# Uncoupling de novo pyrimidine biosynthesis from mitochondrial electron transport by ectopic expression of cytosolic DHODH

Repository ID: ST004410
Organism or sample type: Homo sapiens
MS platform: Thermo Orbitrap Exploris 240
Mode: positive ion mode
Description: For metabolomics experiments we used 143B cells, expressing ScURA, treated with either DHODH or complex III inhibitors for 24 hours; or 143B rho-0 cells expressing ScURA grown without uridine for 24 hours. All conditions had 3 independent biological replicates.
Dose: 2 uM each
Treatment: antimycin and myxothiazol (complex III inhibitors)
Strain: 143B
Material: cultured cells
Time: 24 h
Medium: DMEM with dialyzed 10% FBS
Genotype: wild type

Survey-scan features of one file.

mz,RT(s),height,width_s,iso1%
152.054,275,7.5e5,9,-
132.108,275,2.1e5,10,-
291.070,275,1.1e5,19,-
132.099,276,9.8e5,25,-
258.108,276,2.0e5,60,-
132.111,276,1.5e5,25,-
280.139,276,1.4e5,34,-
280.090,277,1.5e5,23,-
343.190,277,1.0e5,32,-
104.053,278,1.4e6,4,-
132.114,278,8.4e4,20,-
227.064,278,7.9e4,46,-
189.087,279,5.8e5,54,-
99.055,279,9.5e4,5,-
87.094,279,8.7e4,5,-
150.054,280,2.3e5,9,-
212.089,282,1.2e5,27,-
188.071,283,7.8e5,5,-
150.054,283,1.6e5,21,-
213.123,283,8.2e4,65,-
203.004,284,3.0e5,27,-
425.301,284,1.3e5,59,-
190.107,285,1.2e6,6,-
187.126,285,2.2e5,336,-
188.035,285,1.1e5,20,-
172.060,285,1.0e5,56,-
61.011,285,8.0e4,18,-
151.058,286,3.8e5,11,-
105.056,286,1.2e5,20,-
194.048,288,4.7e5,12,-
132.099,288,2.5e5,10,-
148.043,288,2.2e5,20,-
407.160,288,1.3e5,18,-
377.011,288,1.1e5,18,-
166.053,289,3.1e5,19,-
135.028,289,2.4e5,21,-
221.113,289,1.7e5,30,-
212.090,290,1.7e5,10,-
361.146,290,1.5e5,18,-
146.027,290,9.1e4,60,-
102.055,290,3.5e5,20,-
388.190,290,3.1e5,17,-
106.049,290,1.2e5,17,-
361.037,291,5.6e5,20,-
383.019,291,3.4e5,25,-
151.055,291,1.9e5,20,-
594.107,292,1.3e5,28,-
414.092,293,4.9e5,60,-
134.035,294,2.7e5,21,-
150.063,294,1.9e5,6,-
177.087,294,1.1e5,55,-
153.057,294,1.1e5,22,-
150.065,294,9.6e4,16,-
150.062,295,3.2e5,11,-
171.149,296,5.9e5,7,-
205.090,296,1.3e5,14,-
310.140,297,1.7e5,55,-
173.092,299,4.1e5,13,-
188.065,299,2.3e5,10,-
195.123,300,4.8e5,28,-
188.075,300,1.6e5,13,-
152.054,302,7.3e5,7,-
407.094,302,2.5e5,23,-
139.050,302,2.1e5,50,-
188.062,302,9.9e4,19,-
188.066,303,2.8e5,5,-
205.091,303,2.5e5,9,-
221.092,303,2.1e5,21,-
189.068,303,1.3e5,22,-
429.076,303,1.2e5,21,-
157.076,303,1.1e5,19,-
417.189,303,1.3e5,22,-
228.082,303,1.1e5,20,-
409.187,304,1.2e6,17,-
249.061,304,8.7e5,22,14
206.094,304,3.0e5,16,-
130.065,304,1.4e5,22,-
219.076,304,1.1e5,20,-
398.174,304,7.9e4,13,-
243.053,305,3.5e5,24,16
146.060,305,3.3e5,22,12
218.092,305,2.7e5,19,-
443.229,305,2.0e5,23,34
176.038,305,1.8e5,47,-
132.081,305,1.5e5,17,-
462.199,305,1.2e5,17,-
227.079,306,8.6e5,20,-
416.185,306,6.5e5,21,-
170.060,306,2.8e5,20,15
277.199,306,2.3e5,77,-
426.187,306,1.6e5,19,23
160.076,306,9.0e4,19,-
410.191,307,2.7e5,18,14
205.092,307,2.6e5,6,-
431.169,307,2.6e5,17,26
212.089,307,1.7e5,21,-
207.101,307,1.3e5,20,-
188.065,308,2.8e5,17,-
212.089,308,1.4e5,19,-
239.103,308,1.2e5,48,-
205.105,308,1.0e5,18,-
295.129,308,8.4e4,23,-
175.087,309,1.1e5,20,-
204.087,310,3.3e5,38,-
126.136,311,1.2e6,6,-
188.076,311,1.6e5,12,-
240.095,311,9.2e4,32,-
319.140,312,3.0e5,44,-
342.203,312,1.1e5,40,-
194.048,313,9.5e5,47,-
218.114,313,2.4e5,28,-
105.074,313,2.4e5,53,-
186.076,313,1.5e5,34,-
188.073,314,3.6e5,7,-
205.100,314,3.5e5,5,-
222.097,315,1.8e5,44,-
190.107,316,1.3e6,16,-
195.052,316,8.7e4,45,-
112.051,317,1.1e5,14,-
118.083,318,2.7e5,7,-
315.159,318,1.3e5,34,-
294.181,318,8.0e4,18,-
194.118,319,3.4e5,14,-
244.093,319,1.6e5,19,-
244.129,320,1.8e5,31,-
415.095,320,8.3e4,54,-
203.103,321,2.4e5,25,-
220.118,322,2.2e5,5,-
212.089,322,1.7e5,20,-
261.145,323,2.0e5,31,-
257.124,323,1.7e5,35,-
213.095,323,1.6e5,84,-
367.144,323,1.2e5,22,-
147.076,323,9.3e4,26,-
286.105,323,7.9e4,16,-
173.092,324,4.8e5,10,10
248.124,324,2.9e5,23,-
172.116,324,2.6e5,255,-
226.080,324,1.2e5,19,-
270.106,324,8.9e4,25,-
322.187,325,1.1e5,21,-
148.097,325,9.7e4,49,-
216.030,326,1.8e5,22,-
173.092,327,4.5e5,14,11
196.080,327,1.7e5,84,-
247.129,327,9.8e4,24,-
227.114,328,3.3e5,32,-
203.004,328,3.1e5,26,9
214.099,328,1.8e5,83,-
385.256,328,8.2e4,32,-
100.039,329,1.1e5,56,-
131.082,329,8.5e4,23,-
220.118,330,2.1e5,5,-
430.255,330,9.5e4,10,-
73.084,331,9.4e5,19,-
86.060,331,3.3e5,71,-
356.218,332,9.8e5,23,20
193.118,332,9.0e5,14,11
130.086,332,3.9e5,20,-
244.079,332,3.7e5,42,-
203.139,332,3.5e5,18,-
411.285,332,1.5e5,22,-
500.297,332,1.0e5,26,-
215.094,332,9.9e4,32,-
162.050,334,1.4e5,22,-
159.113,334,1.4e5,15,-
378.133,334,1.1e5,14,-
112.087,334,1.0e5,16,-
224.128,334,9.2e4,15,-
120.091,335,4.0e5,17,-
195.088,335,2.6e5,107,-
190.107,336,1.2e6,6,-
195.123,336,4.7e5,37,-
116.068,336,4.0e5,4,-
125.130,336,3.6e5,17,-
364.268,336,1.6e5,23,-
79.125,336,9.4e4,9,-
118.104,336,9.3e4,13,-
291.085,336,8.8e4,13,-
257.074,336,8.3e4,15,-
171.149,337,6.4e5,63,-
119.083,337,3.6e5,18,-
575.130,337,3.2e5,20,29
260.197,337,1.8e5,26,-
289.206,337,9.2e4,23,-
118.089,338,6.3e5,7,-
118.089,338,3.0e5,12,-
118.090,338,3.0e5,4,-
224.059,338,8.0e4,16,-
288.203,341,6.2e5,24,-
72.082,341,1.3e5,5,-
126.139,341,1.2e5,17,-
597.112,341,1.2e5,19,-
213.092,341,7.8e4,31,-
116.068,343,9.3e5,9,-
318.067,343,1.2e5,19,-
163.054,343,8.8e4,19,-
118.076,343,5.1e5,4,-
240.109,343,1.1e5,8,-
371.122,343,8.3e4,18,-
223.180,343,7.9e4,20,-
220.118,344,3.4e5,4,-
188.054,345,2.7e5,17,-
262.091,347,8.2e4,15,-
116.064,348,3.3e5,7,-
116.088,348,2.8e5,15,-
116.052,348,1.3e5,6,-
169.017,348,8.3e4,28,-
116.006,348,8.3e4,6,-
174.128,348,8.0e4,25,-
166.072,349,7.5e5,11,12
98.060,350,9.7e4,15,-
117.068,351,8.4e5,9,-
282.120,351,2.6e5,16,-
253.116,352,2.0e5,16,-
90.091,353,1.2e6,5,-
354.202,353,3.9e5,22,-
498.281,353,1.0e5,19,-
283.122,353,1.0e5,21,-
151.096,354,3.3e5,49,-
116.083,354,1.1e5,14,-
116.056,354,1.0e5,18,-
154.026,355,1.1e5,16,-
157.097,355,9.5e4,23,-
198.089,356,1.0e5,8,-
403.230,356,8.7e4,20,-
117.068,356,8.0e5,8,9
138.053,356,4.8e5,16,-
195.123,356,4.5e5,19,-
231.134,357,3.8e5,16,-
309.148,357,3.5e5,18,21
116.055,357,1.6e5,7,-
116.089,357,1.5e5,6,-
292.036,357,1.5e5,21,-
146.165,357,1.2e5,46,-
178.107,357,9.8e4,63,-
116.082,357,9.4e4,18,-
211.105,357,8.4e4,14,-
226.927,358,1.3e5,9,-
116.074,359,9.8e5,8,-
116.075,359,4.8e5,13,-
308.280,359,1.4e5,13,-
373.075,359,8.4e4,12,-
83.060,359,8.0e4,15,-
294.033,359,7.8e4,23,-
116.068,360,1.2e6,5,-
160.034,360,3.9e5,21,-
130.159,360,2.5e5,25,-
226.926,361,1.2e5,36,-
240.144,361,9.7e4,7,-
212.088,362,1.8e5,9,-
355.206,362,9.4e4,21,-
337.983,362,8.4e4,22,-
188.035,363,2.4e5,15,-
354.036,363,1.1e5,26,-
124.897,363,1.0e5,21,-
306.081,363,1.0e5,9,-
190.107,364,1.2e6,6,14
177.043,364,6.6e5,7,-
335.985,364,1.0e5,12,-
222.097,364,8.0e4,21,-
194.048,365,6.6e5,18,-
189.123,365,3.0e5,16,-
284.099,365,1.4e5,12,-
193.095,365,1.2e5,19,-
80.948,365,1.1e5,34,-
268.139,365,1.1e5,176,-
130.050,366,4.6e5,4,-
86.096,366,4.3e5,4,-
150.058,366,3.5e5,4,-
188.071,366,3.1e5,10,-
119.090,366,3.0e5,13,-
283.093,366,2.5e5,19,-
86.060,366,2.4e5,34,-
155.154,366,1.3e5,71,-
100.039,366,1.3e5,33,-
365.106,366,1.3e5,56,-
172.097,366,9.7e4,28,-
168.069,366,8.9e4,32,-
204.123,366,8.1e4,12,-
182.076,367,3.5e5,7,-
240.142,367,2.1e5,20,-
203.103,367,1.8e5,30,-
183.078,367,1.7e5,5,-
249.108,367,1.0e5,20,-
147.044,368,1.3e6,9,-
126.895,368,1.2e5,31,-
186.076,368,1.2e5,23,-
142.948,368,1.0e5,29,-
385.137,368,8.3e4,8,-
79.452,368,8.1e4,7,-
119.049,369,5.2e5,6,-
227.048,369,1.4e5,19,-
128.071,369,1.2e5,26,-
269.040,369,1.1e5,20,-
242.019,369,9.4e4,15,-
420.213,369,8.9e4,17,-
214.099,369,3.1e5,32,-
275.135,369,2.1e5,28,-
117.068,369,1.3e5,4,-
437.133,369,1.1e5,20,-
166.053,370,9.7e5,11,-
182.085,370,4.8e5,19,-
218.114,370,1.3e5,29,-
193.134,370,7.8e4,25,-
179.041,371,1.3e6,6,-
182.076,371,5.3e5,7,-
308.091,371,1.9e5,33,-
204.063,372,4.9e5,23,-
204.087,372,2.9e5,20,-
220.118,372,2.6e5,7,-
182.073,372,2.1e5,6,-
393.169,372,1.1e5,15,-
716.026,372,1.1e5,49,-
184.073,372,9.2e4,41,-
166.053,373,1.2e6,7,12
226.045,373,1.0e6,23,-
184.085,373,5.7e5,19,-
182.088,373,3.0e5,18,-
213.092,373,1.3e5,25,-
284.004,373,1.0e5,15,-
176.038,373,9.9e4,14,-
230.114,373,8.6e4,33,-
162.112,374,6.6e5,9,11
182.076,374,6.5e5,10,-
165.057,374,2.9e5,4,-
198.953,374,1.7e5,41,-
428.132,374,1.0e5,17,-
148.047,375,1.8e5,19,-
122.084,375,1.2e5,6,-
385.220,375,9.9e4,25,-
183.078,376,2.9e5,14,-
248.124,376,1.7e5,22,-
91.054,376,1.5e5,18,-
182.047,376,1.0e5,12,-
165.050,376,1.0e5,15,-
79.230,377,2.6e5,10,-
363.155,377,1.9e5,18,-
429.101,377,1.8e5,19,31
136.062,377,1.4e5,25,-
220.935,377,1.1e5,31,-
107.049,377,1.1e5,19,-
199.108,377,1.1e5,15,-
162.112,378,7.8e5,7,9
148.043,378,2.7e5,15,-
187.126,378,2.4e5,66,-
333.169,378,1.8e5,9,-
206.081,378,1.1e5,20,-
203.053,378,1.1e5,18,-
185.089,378,9.9e4,15,-
127.039,378,7.9e4,12,-
119.049,379,8.3e5,10,11
223.108,379,2.1e5,18,-
180.087,379,1.8e5,16,-
121.065,379,9.6e4,15,-
343.234,379,8.8e4,17,-
79.452,380,2.4e5,11,-
182.077,381,6.5e5,11,-
182.076,381,6.4e5,14,-
212.090,381,3.1e5,33,-
380.301,381,7.9e4,66,-
79.230,381,3.6e5,5,-
212.088,381,2.7e5,29,-
244.129,381,1.4e5,32,-
597.112,381,1.1e5,9,-
146.118,382,3.9e5,17,-
261.144,382,1.6e5,12,-
124.047,382,1.5e5,19,-
95.049,382,1.2e5,16,-
243.134,382,8.2e4,9,-
207.098,382,7.9e4,25,-
575.130,383,6.4e5,10,27
247.058,383,6.3e5,26,9
151.096,383,3.9e5,33,-
378.133,383,2.7e5,8,-
247.129,383,1.8e5,26,-
226.927,383,9.7e4,14,-
79.008,384,3.4e5,13,-
182.091,384,1.3e5,8,-
237.196,384,1.1e5,39,-
252.144,386,8.8e4,48,-
190.107,387,1.0e6,7,-
166.086,387,5.6e5,4,-
213.095,387,3.2e5,33,-
361.140,387,3.1e5,7,-
79.674,387,2.1e5,14,-
78.786,387,2.0e5,12,-
713.050,387,2.0e5,7,-
274.187,387,1.7e5,14,-
215.094,387,1.3e5,14,-
210.196,387,7.9e4,22,-
364.117,391,1.5e5,8,-
786.165,391,8.2e4,13,-
102.128,392,4.0e5,5,-
176.971,393,2.5e5,35,-
403.230,393,1.4e5,9,-
85.076,394,5.1e5,5,-
60.081,394,8.3e4,11,-
78.786,395,2.5e5,7,-
220.118,395,3.7e5,3,-
